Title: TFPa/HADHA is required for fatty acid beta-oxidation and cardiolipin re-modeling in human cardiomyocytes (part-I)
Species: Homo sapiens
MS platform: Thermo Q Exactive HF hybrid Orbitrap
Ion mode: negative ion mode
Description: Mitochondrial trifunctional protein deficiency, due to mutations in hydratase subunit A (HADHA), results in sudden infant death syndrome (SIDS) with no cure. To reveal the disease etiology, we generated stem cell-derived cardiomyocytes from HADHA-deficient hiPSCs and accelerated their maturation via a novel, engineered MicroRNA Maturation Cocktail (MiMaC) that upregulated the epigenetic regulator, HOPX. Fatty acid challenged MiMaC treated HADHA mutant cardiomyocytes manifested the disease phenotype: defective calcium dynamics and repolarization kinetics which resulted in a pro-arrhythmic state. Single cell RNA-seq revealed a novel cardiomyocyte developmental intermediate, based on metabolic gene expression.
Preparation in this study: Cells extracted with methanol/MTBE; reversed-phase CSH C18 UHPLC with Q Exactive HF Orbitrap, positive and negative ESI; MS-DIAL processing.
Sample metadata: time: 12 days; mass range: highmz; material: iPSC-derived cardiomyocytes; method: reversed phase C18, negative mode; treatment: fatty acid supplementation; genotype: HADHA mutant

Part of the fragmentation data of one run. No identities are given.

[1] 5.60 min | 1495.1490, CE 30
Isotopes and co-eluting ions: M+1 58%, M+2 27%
#mass;norm. int.
304.2594;999
303.2321;661
689.8863;546
579.9097;532
857.7751;501
556.4541;493
398.2486;446
84.9180;405

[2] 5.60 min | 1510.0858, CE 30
#mass;norm. int.
281.2485;999
303.2332;510
766.5403;390
742.5408;333
283.2643;300
304.2493;59
140.0113;48
196.0377;48
259.2433;47
78.9579;39
480.3067;30

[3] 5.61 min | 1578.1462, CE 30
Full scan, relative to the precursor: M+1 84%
#mass;norm. int.
303.2321;999
283.2639;532
304.2305;319
766.5366;192
304.2668;184
1569.8004;125
462.1460;122
114.3394;117
1520.3291;115
1474.8990;113
922.4227;113
261.1328;111
188.5401;102
135.7510;95
90.0148;85

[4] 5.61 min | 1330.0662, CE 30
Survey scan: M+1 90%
#mass;norm. int.
303.2314;999
766.5389;915
283.2643;537
304.2540;355
403.4791;152
765.7719;150
257.0981;135
210.1836;118
110.8529;115
163.0025;112

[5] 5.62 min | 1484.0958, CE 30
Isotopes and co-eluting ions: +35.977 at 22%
#mass;norm. int.
303.2329;999
283.2639;538
766.5471;504
304.2292;172
281.2481;95
711.2214;87
480.3109;78
253.2189;68
116.8380;58
786.4191;57
711.3459;55

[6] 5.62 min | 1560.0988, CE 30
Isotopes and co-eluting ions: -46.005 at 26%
#mass;norm. int.
303.2336;999
283.2634;850
792.5561;528
304.2312;505
766.5372;482
329.2481;282
304.2669;233
713.1821;210
1149.5132;147
189.0973;139
70.2917;137
116.3028;135
230.2902;132
1173.2896;126
303.2006;121
1033.9559;120
202.4687;117
113.9559;116

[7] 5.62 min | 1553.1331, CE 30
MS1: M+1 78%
#mass;norm. int.
303.2339;999
283.2648;887
304.2517;680
767.5396;289
304.6195;193
1055.5758;186
427.3528;183
79.4447;178
97.7824;176
75.4063;161
89.9242;160
113.1010;150

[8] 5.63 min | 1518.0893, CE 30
#mass;norm. int.
305.2493;999
711.2791;959
824.5082;952
171.1119;915
1192.1882;902
766.5349;890
79.1519;815
114.6206;795
83.3191;759
90.3347;752
106.7541;730

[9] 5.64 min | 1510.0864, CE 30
#mass;norm. int.
281.2487;999
303.2332;680
766.5395;474
283.2645;416
742.5394;338
304.2488;137
480.3059;80
711.2921;39

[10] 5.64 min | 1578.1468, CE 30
#mass;norm. int.
303.2346;999
304.2310;703
766.5378;676
283.2653;398
713.4111;289
136.3412;199
527.9940;196
770.2333;194
945.6977;178
182.2581;155

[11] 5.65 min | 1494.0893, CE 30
#mass;norm. int.
281.2481;999
331.2643;846
750.5429;529
304.2576;395
742.5327;217
97.0086;96

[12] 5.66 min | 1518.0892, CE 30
#mass;norm. int.
331.2640;999
303.2332;889
304.2643;372
283.2646;367
304.2236;325
766.5380;265
1137.8231;250
712.6720;223
403.9871;216
104.7015;201
501.6442;193
514.2883;191
100.4683;175
257.9137;175
564.3411;173
88.7103;170
177.9702;152
102.2268;151
85.7295;147

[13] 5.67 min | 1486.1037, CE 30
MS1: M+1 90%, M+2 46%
#mass;norm. int.
281.2488;999
742.5392;865
279.2346;706
304.2342;441
283.2649;211
712.9039;113
303.8395;90
345.3001;89

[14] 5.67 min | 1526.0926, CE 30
#mass;norm. int.
331.2637;999
304.2318;708
712.3702;249
774.5433;225
750.5347;201
1041.0582;199
146.3904;193
94.2089;183
96.8469;183
364.9591;182

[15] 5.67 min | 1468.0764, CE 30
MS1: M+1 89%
#mass;norm. int.
304.2367;999
331.2655;940
253.2180;295
367.7315;228

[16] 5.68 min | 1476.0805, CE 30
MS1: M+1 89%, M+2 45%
#mass;norm. int.
305.2480;999
331.2641;875
750.5442;471
304.2378;384
724.5233;197
436.2818;159
711.3140;124
483.0557;106
571.9312;98
139.8413;81

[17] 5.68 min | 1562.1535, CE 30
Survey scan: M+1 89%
#mass;norm. int.
331.2646;999
304.2335;555
750.5425;294
304.2725;203
712.4907;162
109.7928;124
138.8082;123
84.5503;122
117.4442;118

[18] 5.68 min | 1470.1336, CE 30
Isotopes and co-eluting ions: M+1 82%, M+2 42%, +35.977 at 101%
#mass;norm. int.
331.2639;999
750.5402;408
304.2317;175
304.2714;160
305.2492;140
436.2850;128
927.0096;112
902.4360;89
446.7079;71
118.0173;67
77.8787;65

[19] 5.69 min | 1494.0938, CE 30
#mass;norm. int.
331.2642;999
750.5458;634
279.2328;364
742.5375;190
304.2457;134
436.2831;121
283.2648;95
281.2493;91
418.2733;83
331.2189;35

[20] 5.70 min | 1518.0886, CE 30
#mass;norm. int.
331.2631;999
283.2664;473
303.2336;326
304.2636;320
304.2231;309
750.5464;277
766.5405;239
774.5309;178
78.9580;165
1235.4163;151
164.2353;138
160.1225;121

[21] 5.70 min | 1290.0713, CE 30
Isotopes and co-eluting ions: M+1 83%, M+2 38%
#mass;norm. int.
331.2652;999
750.5449;373
304.2440;372
436.2838;80
74.9099;60
123.8435;58
155.1301;57
242.0440;57
189.1646;57
353.7913;52

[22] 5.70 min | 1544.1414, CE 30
#mass;norm. int.
331.2645;999
750.5434;642
304.2560;355
711.2815;125
436.2826;119
358.8688;95
917.7568;89
702.3793;87
149.1623;82
417.0773;78
72.9712;75
103.4289;75

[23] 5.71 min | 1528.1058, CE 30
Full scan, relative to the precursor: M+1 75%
#mass;norm. int.
331.2642;999
304.2390;350
776.5614;307
750.5460;285
712.9337;88
150.8253;79
146.8675;76
975.9771;72
759.9913;72
110.9192;68
143.7066;66
181.7231;63
75.2059;61

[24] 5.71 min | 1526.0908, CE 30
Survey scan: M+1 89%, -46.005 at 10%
#mass;norm. int.
331.2646;999
750.5428;725
304.2499;690
327.2360;285
774.5508;247
711.2673;226
75.9314;198
107.3837;186
838.1399;167
687.9376;162
736.0884;161
82.2332;146
188.9575;144

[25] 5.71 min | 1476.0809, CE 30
#mass;norm. int.
305.2489;999
331.2643;968
750.5446;517
724.5253;357
436.2826;259
304.2616;85
713.2595;68
1013.1089;48
818.6957;44
287.2772;41
239.2379;38
913.6234;36
149.1471;32
78.9577;32

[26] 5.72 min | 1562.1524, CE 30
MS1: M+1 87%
#mass;norm. int.
331.2643;999
750.5480;416
304.2303;131
304.2668;72
711.2930;65
331.3066;53
1213.2960;43
436.2848;41
147.6035;41
970.7551;38

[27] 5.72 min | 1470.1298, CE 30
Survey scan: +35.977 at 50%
#mass;norm. int.
331.2643;999
750.5471;439
304.2523;294
436.2814;92
305.2490;91
711.3710;88
711.2460;68
923.7891;58
711.5089;55
70.9392;47

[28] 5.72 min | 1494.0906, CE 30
#mass;norm. int.
331.2645;999
750.5435;497
279.2332;456
304.2560;301
742.5338;210
712.6097;184
281.2491;121
78.9571;66
283.2631;65
418.2781;62
305.2478;60
144.0397;60
278.8682;56
291.0132;54
454.7853;54
79.0978;53
327.6601;52
204.2022;50
436.2812;49

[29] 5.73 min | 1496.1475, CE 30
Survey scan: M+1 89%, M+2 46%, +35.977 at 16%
#mass;norm. int.
331.2650;999
750.5529;443
304.2419;258
436.2811;89
776.5557;68
279.2318;61
332.2685;56
161.8787;48
533.9047;46
304.2772;46
489.4277;45
341.0751;42

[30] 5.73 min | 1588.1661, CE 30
#mass;norm. int.
331.2650;999
304.2513;654
776.5582;264
711.3607;148
406.4214;130
110.1685;127
1066.4871;126
1237.9373;123
243.8778;121
79.9217;103
98.7569;103
74.6725;101

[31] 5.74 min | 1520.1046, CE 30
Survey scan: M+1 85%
#mass;norm. int.
331.2650;999
304.2412;635
750.5464;295
279.2344;183
266.3832;153
776.5737;147
113.9878;141
548.2673;135
178.8555;132
85.4174;121
91.4992;111

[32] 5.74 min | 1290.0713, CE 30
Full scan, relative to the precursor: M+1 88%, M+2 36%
#mass;norm. int.
304.2383;999
331.2668;984
750.5439;411
290.0894;262
311.2912;221
107.0176;214

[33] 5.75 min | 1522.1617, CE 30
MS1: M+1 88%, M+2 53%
#mass;norm. int.
331.2642;999
304.2480;422
776.5603;391
711.3770;101
976.9136;99
711.2448;98
393.1989;98
198.0151;84
140.5847;84
327.6534;82

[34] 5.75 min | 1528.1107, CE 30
#mass;norm. int.
331.2640;999
750.5436;197
776.5551;185
305.2484;179
304.2581;169
712.9385;69
462.3008;39
237.8210;38
816.9268;37
70.3198;36
499.9189;32
74.7119;32

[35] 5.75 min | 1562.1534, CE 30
#mass;norm. int.
331.2645;999
304.2310;644
751.5483;316
332.2696;286
750.5424;237
305.2485;233
140.0591;210
134.5354;161
200.2643;157
140.5790;155
76.7447;153
283.3859;151
266.3724;149
768.7227;147
71.3427;147
128.6359;145
94.6129;139
154.7508;139
77.2933;135
78.5339;126

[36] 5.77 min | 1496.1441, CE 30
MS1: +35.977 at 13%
#mass;norm. int.
750.5489;999
331.2654;891
305.2495;712
304.2420;601
711.2839;192
492.4378;145
1400.4821;135
214.0404;127
518.7006;118
345.7006;106

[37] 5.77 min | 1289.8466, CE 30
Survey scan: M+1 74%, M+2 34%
#mass;norm. int.
290.0887;999
1289.8345;756
87.0076;717
304.2447;713
1209.8817;180
472.0400;170
79.0635;137

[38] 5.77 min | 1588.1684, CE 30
#mass;norm. int.
331.2648;999
776.5580;255
304.2628;230
335.2021;122
80.4368;122
86.0886;115
75.3069;113
80.4105;104

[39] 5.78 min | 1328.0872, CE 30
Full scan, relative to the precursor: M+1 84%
#mass;norm. int.
331.2640;999
304.2343;926
1157.9978;279
304.2740;269
1172.2141;262
1035.9622;245
300.7678;244
275.9046;229

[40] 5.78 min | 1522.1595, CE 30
#mass;norm. int.
331.2641;999
776.5607;441
304.2350;160
712.9150;88
304.2722;78
181.4397;62
109.4914;57
78.7072;52
435.4392;51
462.0267;50
423.2177;50
117.6495;49
120.3449;48
237.0020;48
113.4828;45

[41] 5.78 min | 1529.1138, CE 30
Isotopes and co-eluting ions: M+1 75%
#mass;norm. int.
331.2644;999
304.2576;867
711.3349;383
305.2534;349
776.5425;315
304.2220;283
169.1968;265
614.1096;256
98.1581;250
220.0800;244
615.9281;235
304.1722;234
134.2902;233
95.4634;233
158.2819;229
112.4731;227
137.2565;220

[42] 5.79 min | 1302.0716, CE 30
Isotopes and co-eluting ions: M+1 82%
#mass;norm. int.
305.2475;999
750.5358;883
331.2638;568
304.2495;557
1069.8988;139
605.3094;137
73.9809;108

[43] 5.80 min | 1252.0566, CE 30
#mass;norm. int.
255.2326;999
281.2483;958
700.5316;605
304.2499;393
710.9963;118
563.3462;112
193.2059;87
125.8918;86

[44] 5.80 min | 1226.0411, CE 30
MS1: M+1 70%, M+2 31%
#mass;norm. int.
255.2329;999
304.2621;406
674.5098;157
712.2032;132
1200.6063;99
181.0769;93
487.0111;92
325.7134;88
320.0077;86

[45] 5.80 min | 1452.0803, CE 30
#mass;norm. int.
304.2632;999
331.2645;628
255.2335;525
750.5389;381
1142.9413;323
281.2490;318
1241.6837;316

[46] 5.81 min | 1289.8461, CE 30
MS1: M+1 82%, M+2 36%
#mass;norm. int.
290.0862;999
304.2390;712
87.0075;696
1289.8297;293
165.0639;169
70.0777;161
106.9618;152
114.9631;149

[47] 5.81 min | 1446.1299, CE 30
#mass;norm. int.
281.2489;999
255.2328;662
700.5275;472
304.2570;448
1201.2256;122
404.4698;121
327.2278;104

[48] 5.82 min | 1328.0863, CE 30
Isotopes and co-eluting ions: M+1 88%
#mass;norm. int.
304.2484;999
331.2628;350
687.5611;210
315.8620;169

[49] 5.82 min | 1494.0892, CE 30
#mass;norm. int.
304.2295;999
281.2483;958
283.2644;501
712.4352;342
329.2493;330
792.5624;273
440.3755;270
841.3461;256
426.8021;241
697.3716;232
90.1146;214

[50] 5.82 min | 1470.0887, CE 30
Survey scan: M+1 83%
#mass;norm. int.
304.2460;999
281.2485;964
305.2494;681
255.2320;533
700.5330;320
768.5493;289
713.0264;264
283.2628;254
1440.1752;183
81.9569;139

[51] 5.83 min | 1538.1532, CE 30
#mass;norm. int.
281.2488;999
304.2491;664
700.5257;484
1446.5918;191
780.1393;171
255.2339;163
316.4101;158
550.2938;156
89.8015;153
257.1158;145
642.3436;141
75.2671;116
150.0033;108

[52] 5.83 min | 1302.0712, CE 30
#mass;norm. int.
303.2327;999
750.5457;825
304.2425;294
464.3141;114
331.2628;83
446.3093;76
275.1432;71
560.1371;67
155.8649;66
509.5113;63
97.1242;60
178.2182;55

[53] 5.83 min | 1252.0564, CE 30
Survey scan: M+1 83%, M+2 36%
#mass;norm. int.
281.2484;999
700.5294;570
255.2328;405
304.2413;72
436.2840;69

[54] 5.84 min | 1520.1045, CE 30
#mass;norm. int.
305.2482;999
303.2326;841
304.2638;694
711.4988;392
750.5475;392
768.5583;349
576.4489;249
146.7167;201

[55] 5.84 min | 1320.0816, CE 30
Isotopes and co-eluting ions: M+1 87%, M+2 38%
#mass;norm. int.
305.2486;999
304.2585;894
711.2334;318
471.3434;278
118.1138;264
164.8200;254
114.9029;252

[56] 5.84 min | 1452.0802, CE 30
#mass;norm. int.
281.2488;999
303.2333;946
750.5436;388
700.5292;332
255.2334;328
464.3129;144
304.2508;108
78.9577;104
713.0860;45
436.2829;45
259.2435;43
140.0109;42
196.0374;40
303.1969;39
281.2160;39

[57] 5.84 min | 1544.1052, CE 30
#mass;norm. int.
304.2317;999
303.2341;543
711.3416;431
283.2634;332
689.1033;314
792.5560;295
447.0659;285
1215.9343;269
1262.8524;256
652.3768;253
1042.4714;251
70.8522;248

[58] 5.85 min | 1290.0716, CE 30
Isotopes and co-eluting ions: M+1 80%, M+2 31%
#mass;norm. int.
303.2334;999
304.2439;959
750.5431;318
711.2309;261
288.0180;218
198.9582;200
1169.7455;185
275.1868;174

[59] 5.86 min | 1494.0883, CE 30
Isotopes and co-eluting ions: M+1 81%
#mass;norm. int.
304.2550;999
283.2629;294
1446.9000;290
711.3141;287
281.2493;280
223.2297;238
161.9753;235
535.9374;230
286.8582;207
942.7017;201

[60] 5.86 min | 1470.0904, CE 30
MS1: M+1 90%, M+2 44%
#mass;norm. int.
281.2493;999
305.2497;876
304.2595;508
283.2647;472
255.2328;247
333.2781;178
768.5538;167
700.5313;167
140.0112;155
303.2340;144
304.2249;133
510.6145;130
824.8798;125
712.4016;124
207.1160;123

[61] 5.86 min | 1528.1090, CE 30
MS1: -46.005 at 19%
#mass;norm. int.
303.2329;999
329.2492;558
304.2427;486
776.5649;412
750.5482;211
331.2650;209
464.3148;155
283.9789;98
624.9639;98
226.0896;92
145.0327;91
78.6475;87
143.0760;86
173.1973;85
86.6806;83
215.6335;82

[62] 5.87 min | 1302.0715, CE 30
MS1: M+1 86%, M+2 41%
#mass;norm. int.
303.2329;999
750.5455;647
464.3161;137
304.2393;115
259.2427;52
446.3041;40
711.3303;40
196.0380;36

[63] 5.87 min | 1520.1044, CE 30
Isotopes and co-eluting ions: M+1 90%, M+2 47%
#mass;norm. int.
303.2328;999
305.2478;948
750.5449;689
768.5530;653
283.2635;465
333.2783;265
304.2296;191
464.3132;149
711.2936;114
196.0358;86
1359.9606;83
168.8046;77
711.4308;77
140.0108;75
296.7711;72
403.5915;70
105.5526;70
713.1987;66
214.5329;64
211.0259;62
96.3802;60
